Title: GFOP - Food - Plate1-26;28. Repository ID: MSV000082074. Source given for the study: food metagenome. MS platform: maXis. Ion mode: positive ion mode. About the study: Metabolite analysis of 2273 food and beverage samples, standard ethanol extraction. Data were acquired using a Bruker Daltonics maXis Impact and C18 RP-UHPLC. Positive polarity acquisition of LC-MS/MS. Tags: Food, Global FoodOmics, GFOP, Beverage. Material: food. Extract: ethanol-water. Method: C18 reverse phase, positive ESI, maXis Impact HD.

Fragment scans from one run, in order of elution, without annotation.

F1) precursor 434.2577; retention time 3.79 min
top, 60-100%: 147.0439 / 204.1016 | high, 25-60%: 292.2015 | mid, 5-25%: 119.0494 / 203.1185 / 221.1287 / 275.1747 | low, 0-5%: 274.1900

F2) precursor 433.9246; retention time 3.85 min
top, 60-100%: 271.0600 | mid, 5-25%: 147.0443 / 156.0768 / 204.1011 / 272.0626 / 292.2037 / 348.1236 / 419.1979

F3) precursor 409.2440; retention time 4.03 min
top, 60-100%: 409.2413 | mid, 5-25%: 245.0701 / 263.0807 / 268.1311 | low, 0-5%: 381.2152

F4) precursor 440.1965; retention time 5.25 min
top, 60-100%: 145.0288 / 177.0547 | mid, 5-25%: 117.0331 / 149.0610 / 178.0556 / 308.0700 / 309.0707 / 325.1089 / 351.0866 | low, 0-5%: 146.0333

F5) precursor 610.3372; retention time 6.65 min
top, 60-100%: 337.2740 | high, 25-60%: 338.2786 | mid, 5-25%: 158.0812 / 220.0371 | low, 0-5%: 176.0915

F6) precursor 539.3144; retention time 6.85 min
top, 60-100%: 184.0741 | high, 25-60%: 104.1071 / 483.2488 | mid, 5-25%: 86.0975 / 146.9815 / 337.2732 / 484.2526 | low, 0-5%: 124.9991 / 526.3317

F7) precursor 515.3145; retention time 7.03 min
top, 60-100%: 459.2490 | high, 25-60%: 104.1076 | mid, 5-25%: 146.9820 / 184.0728 / 313.2742 / 460.2530 / 478.3297 / 515.3127 | low, 0-5%: 86.0977 / 485.7769

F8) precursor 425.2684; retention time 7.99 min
top, 60-100%: 85.0290 / 369.3008 / 425.2659 | high, 25-60%: 144.1010 / 180.9892 | mid, 5-25%: 149.0146 / 152.9953 / 162.9795 / 267.2685 / 367.2021

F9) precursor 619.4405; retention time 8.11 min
top, 60-100%: 540.0077 / 619.4406 | high, 25-60%: 477.9902 / 558.0184 | mid, 5-25%: 331.9525 / 393.9703 / 413.9776 / 415.9726 / 455.9879 / 475.9937

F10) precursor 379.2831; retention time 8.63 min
top, 60-100%: 379.2844 | high, 25-60%: 339.2236 | mid, 5-25%: 112.0270 / 131.0026 / 321.2127 / 340.2248 / 357.2327

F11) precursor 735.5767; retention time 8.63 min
top, 60-100%: 379.2832 | high, 25-60%: 184.0737 | mid, 5-25%: 185.0771 / 376.2745 / 380.2870

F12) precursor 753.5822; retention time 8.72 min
top, 60-100%: 184.0739 | mid, 5-25%: 361.2763 / 570.5250 / 694.5143 / 753.5881 | low, 0-5%: 392.2950 / 571.5264 / 695.5173

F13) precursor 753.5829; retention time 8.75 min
top, 60-100%: 184.0741 | mid, 5-25%: 361.2759 / 570.5252 / 694.5175 / 695.5225 / 753.5848 | low, 0-5%: 146.9810 / 571.5266

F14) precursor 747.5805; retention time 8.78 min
top, 60-100%: 184.0738 | mid, 5-25%: 185.0770 / 186.0784 / 603.5364 / 604.5389 / 744.5821

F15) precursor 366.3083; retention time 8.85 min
top, 60-100%: 184.0737 | high, 25-60%: 264.2700 | mid, 5-25%: 86.0970 / 124.9997 / 265.2718 / 284.2944 | low, 0-5%: 185.0763

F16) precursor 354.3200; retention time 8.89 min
top, 60-100%: 184.0746 / 264.2695 | mid, 5-25%: 86.0985 / 125.0008 / 264.2178 / 265.2719 | low, 0-5%: 193.1214

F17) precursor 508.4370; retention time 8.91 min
top, 60-100%: 508.4393 | mid, 5-25%: 85.0297 / 184.0709 / 239.2393 / 257.2547 | low, 0-5%: 144.1074

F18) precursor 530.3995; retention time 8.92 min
top, 60-100%: 530.4007 | mid, 5-25%: 184.0724 / 322.2596 / 323.2641 / 340.2690 / 515.3336 | low, 0-5%: 385.2839

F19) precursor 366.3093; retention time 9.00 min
top, 60-100%: 184.0742 / 264.2697 | mid, 5-25%: 86.0982 / 124.9996 / 185.0782 / 265.2766 / 284.3000

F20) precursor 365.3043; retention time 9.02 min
top, 60-100%: 184.0740 / 264.2704 | mid, 5-25%: 125.0000 / 185.0782 / 265.2710 / 284.2945 | low, 0-5%: 82.0659 / 86.0965

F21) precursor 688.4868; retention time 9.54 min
top, 60-100%: 184.0739 | mid, 5-25%: 117.0904 / 157.1082 / 331.2166 / 389.2517 / 447.2898 / 505.3405 / 563.3710 / 621.4177 / 679.4631

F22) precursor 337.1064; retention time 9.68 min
top, 60-100%: 134.0955 | high, 25-60%: 267.2007 | mid, 5-25%: 135.1007 / 266.1910

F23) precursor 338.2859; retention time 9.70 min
top, 60-100%: 338.2869 | high, 25-60%: 134.0957 | mid, 5-25%: 267.1990 | low, 0-5%: 135.0987 / 266.1921

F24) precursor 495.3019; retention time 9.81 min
top, 60-100%: 495.3010 | low, 0-5%: 184.0753 / 492.3015 / 492.5549

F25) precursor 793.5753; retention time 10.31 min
top, 60-100%: 184.0735 | high, 25-60%: 651.5372 | mid, 5-25%: 185.0767 / 648.5078 / 649.5143 / 652.5388 / 653.5496 / 655.5703 / 790.5719

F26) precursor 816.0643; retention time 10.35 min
top, 60-100%: 184.0735 / 816.0643 | mid, 5-25%: 185.0775 / 673.5196 / 674.5256 / 814.5501

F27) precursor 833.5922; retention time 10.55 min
top, 60-100%: 184.0743 | mid, 5-25%: 117.0898 / 175.1337 / 185.0761 / 186.1253 / 505.3336 / 563.3779 / 621.4149 / 651.5355 / 830.5739

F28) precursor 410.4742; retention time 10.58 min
top, 60-100%: 410.4733 | mid, 5-25%: 184.0746 / 189.0054 | low, 0-5%: 125.0003 / 154.9979 / 163.0185 / 167.0005 / 176.9847

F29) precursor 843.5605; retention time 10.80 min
top, 60-100%: 843.5555 | mid, 5-25%: 699.5370 / 700.5390 | low, 0-5%: 184.0741 / 475.2888 / 591.3698 / 701.5383 / 707.4540 / 765.4954 / 841.5754

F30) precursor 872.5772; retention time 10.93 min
top, 60-100%: 872.5776 | low, 0-5%: 87.0454 / 200.1236 / 229.1424 / 417.2444 / 533.3285 / 591.3687 / 601.5178 / 649.4129 / 765.5045

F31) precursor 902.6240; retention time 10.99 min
top, 60-100%: 902.6241 | mid, 5-25%: 601.5197 | low, 0-5%: 157.1212 / 220.0386 / 505.3359 / 563.3761 / 602.5203 / 621.4197 / 626.5251 / 679.4581

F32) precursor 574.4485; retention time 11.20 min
top, 60-100%: 431.3917 / 473.3990 | high, 25-60%: 221.1161 / 474.4015 | mid, 5-25%: 151.0742 / 205.1228 / 207.1012 / 247.1362 / 413.3815 / 432.3959

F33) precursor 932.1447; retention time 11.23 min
top, 60-100%: 932.1437 | high, 25-60%: 930.6181 | low, 0-5%: 621.4181 / 679.4481 / 737.4970 / 928.1331

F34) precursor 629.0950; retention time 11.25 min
top, 60-100%: 629.0936 | low, 0-5%: 380.2467 / 467.8099 / 474.3140 / 586.4543 / 626.3193

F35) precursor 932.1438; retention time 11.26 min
top, 60-100%: 930.6182 / 932.1419

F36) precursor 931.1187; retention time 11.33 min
top, 60-100%: 931.1199 | low, 0-5%: 87.0446 / 157.1222 / 475.2853 / 533.3324 / 649.4152 / 765.4902 / 907.6178 / 928.6266 / 929.1445

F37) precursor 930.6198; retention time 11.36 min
top, 60-100%: 930.6193 | low, 0-5%: 417.2491 / 475.2834 / 591.3763 / 907.6199 / 928.1343 / 928.6398

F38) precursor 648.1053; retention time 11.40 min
top, 60-100%: 264.2684 / 648.1062 | mid, 5-25%: 252.2693 / 265.2681 / 282.2809 / 632.6345 | low, 0-5%: 389.2525

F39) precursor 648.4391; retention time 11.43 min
top, 60-100%: 264.2707 / 648.4413 | mid, 5-25%: 252.2693 / 265.2722 / 282.2782 / 632.6357 | low, 0-5%: 633.6374

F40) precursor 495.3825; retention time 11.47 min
top, 60-100%: 495.3815 | mid, 5-25%: 493.2265

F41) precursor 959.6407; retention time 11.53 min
top, 60-100%: 959.6412 | low, 0-5%: 157.1244 / 447.2942 / 534.3442 / 563.3729 / 649.4175 / 707.4504 / 737.5071 / 957.1688 / 957.6537

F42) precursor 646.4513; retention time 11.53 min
top, 60-100%: 264.2704 | mid, 5-25%: 252.2679 / 265.2693 / 282.2814 / 587.4677 / 632.0864 / 632.6403 | low, 0-5%: 447.2897

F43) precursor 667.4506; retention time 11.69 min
top, 60-100%: 667.4515 | mid, 5-25%: 339.2884 | low, 0-5%: 664.4906

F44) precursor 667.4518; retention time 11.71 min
top, 60-100%: 667.4518 | low, 0-5%: 339.2860 / 621.4280 / 651.4442 / 651.7632 / 652.0988 / 665.5174

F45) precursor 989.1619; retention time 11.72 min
top, 60-100%: 989.1624 | low, 0-5%: 99.0778 / 359.2011 / 649.4135 / 707.4502 / 765.5099 / 795.5435 / 823.5511 / 986.1859 / 986.6845

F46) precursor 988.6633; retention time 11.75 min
top, 60-100%: 988.6595 | low, 0-5%: 765.5023 / 986.1906 / 986.6907

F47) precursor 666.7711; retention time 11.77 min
top, 60-100%: 666.7716 | mid, 5-25%: 409.2716 / 495.2549 / 601.4772 / 651.4292 | low, 0-5%: 311.2988 / 447.2927 / 467.3154 / 467.8130 / 496.2732

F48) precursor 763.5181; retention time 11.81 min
top, 60-100%: 101.0715 / 184.0739 | mid, 5-25%: 185.0771 / 623.5052 / 760.5846 | low, 0-5%: 102.0733 / 761.5853

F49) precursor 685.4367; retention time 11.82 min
top, 60-100%: 685.4362

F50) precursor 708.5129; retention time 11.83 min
top, 60-100%: 551.3292 / 607.3926 / 663.4556 | high, 25-60%: 495.2668 / 552.3337 / 608.3967 / 664.4576 | mid, 5-25%: 439.2096 / 496.2686 / 665.4612

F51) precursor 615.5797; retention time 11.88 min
top, 60-100%: 615.5836 | mid, 5-25%: 612.3871

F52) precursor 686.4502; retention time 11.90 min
top, 60-100%: 686.4504 | mid, 5-25%: 671.4584 | low, 0-5%: 533.3359 / 671.1183

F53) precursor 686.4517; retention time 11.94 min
top, 60-100%: 686.4515 | mid, 5-25%: 671.4677 / 683.3939 | low, 0-5%: 615.4771 / 670.7782 / 672.1109 / 683.4336 / 683.9581

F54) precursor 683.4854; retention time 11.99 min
top, 60-100%: 615.4948 | high, 25-60%: 616.4970 | mid, 5-25%: 617.5030 | low, 0-5%: 439.2868 / 505.3341

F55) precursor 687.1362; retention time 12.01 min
top, 60-100%: 687.1336 | mid, 5-25%: 615.4945 / 616.4984 / 617.5022 / 685.4377 | low, 0-5%: 90.9776 / 186.1217 / 505.3303 / 671.1113 / 685.3646

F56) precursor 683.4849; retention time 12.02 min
top, 60-100%: 615.4955 | high, 25-60%: 616.5003 | mid, 5-25%: 175.1364 / 438.2848 / 438.7855 / 448.3014 / 467.3017 / 468.3156 / 617.4959 / 681.4084

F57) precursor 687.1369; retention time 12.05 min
top, 60-100%: 687.1353 | mid, 5-25%: 615.5004 / 616.4952 / 685.4357 | low, 0-5%: 184.0764 / 409.2597 / 438.2910 / 617.4993 / 684.4388

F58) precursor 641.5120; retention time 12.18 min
top, 60-100%: 641.5160 | mid, 5-25%: 337.2798 / 339.2926 / 639.4124

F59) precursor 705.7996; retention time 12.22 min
top, 60-100%: 705.7994 | high, 25-60%: 641.5094 | mid, 5-25%: 642.5126 / 690.1269 / 690.4659 | low, 0-5%: 649.4189 / 690.7974

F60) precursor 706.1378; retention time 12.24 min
top, 60-100%: 706.1419 | high, 25-60%: 641.5135 | mid, 5-25%: 642.5105 / 686.8058 | low, 0-5%: 690.1254 / 690.4658

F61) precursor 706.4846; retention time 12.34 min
top, 60-100%: 706.4820 | low, 0-5%: 438.7955 / 641.5305 / 690.4725

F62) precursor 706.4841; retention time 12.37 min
top, 60-100%: 706.4810 | low, 0-5%: 641.5162

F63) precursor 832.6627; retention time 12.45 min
top, 60-100%: 832.6653 | mid, 5-25%: 184.0737 | low, 0-5%: 146.9750 / 693.5424 / 830.5753

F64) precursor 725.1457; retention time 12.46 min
top, 60-100%: 725.1461 | mid, 5-25%: 475.2923 / 685.4335 / 686.4436 / 706.4813 / 707.4738 / 709.4722 / 709.8028 / 722.4922 | low, 0-5%: 452.2797

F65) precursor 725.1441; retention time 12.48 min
top, 60-100%: 725.1453 | mid, 5-25%: 685.4402 / 686.4393 / 706.1392 / 709.4695 / 709.8070 / 710.1409 / 722.2423 / 722.4755 | low, 0-5%: 510.3246

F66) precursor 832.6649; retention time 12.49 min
top, 60-100%: 832.6634 | mid, 5-25%: 184.0739 / 696.5906 / 830.5696 | low, 0-5%: 830.4983

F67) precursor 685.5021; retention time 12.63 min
top, 60-100%: 617.5097 | high, 25-60%: 618.5115 | mid, 5-25%: 619.5156 | low, 0-5%: 683.4376

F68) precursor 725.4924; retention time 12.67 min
top, 60-100%: 725.4926 | mid, 5-25%: 135.0031 / 685.4432

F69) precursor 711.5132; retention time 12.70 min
top, 60-100%: 643.5253 | high, 25-60%: 644.5286 | mid, 5-25%: 645.5374

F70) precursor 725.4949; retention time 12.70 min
top, 60-100%: 725.4960 / 725.8290 | mid, 5-25%: 724.8121 / 725.4205 / 725.9793 | low, 0-5%: 725.1353 / 725.6128

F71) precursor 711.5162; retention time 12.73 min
top, 60-100%: 643.5267 | high, 25-60%: 644.5287 | mid, 5-25%: 645.5375

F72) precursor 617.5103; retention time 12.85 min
top, 60-100%: 617.5090 | high, 25-60%: 540.0042 / 558.0229 | mid, 5-25%: 415.9767

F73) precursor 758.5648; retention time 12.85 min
top, 60-100%: 184.0728 | mid, 5-25%: 185.0768 / 755.4504 / 756.4762 / 756.9866 | low, 0-5%: 758.5708
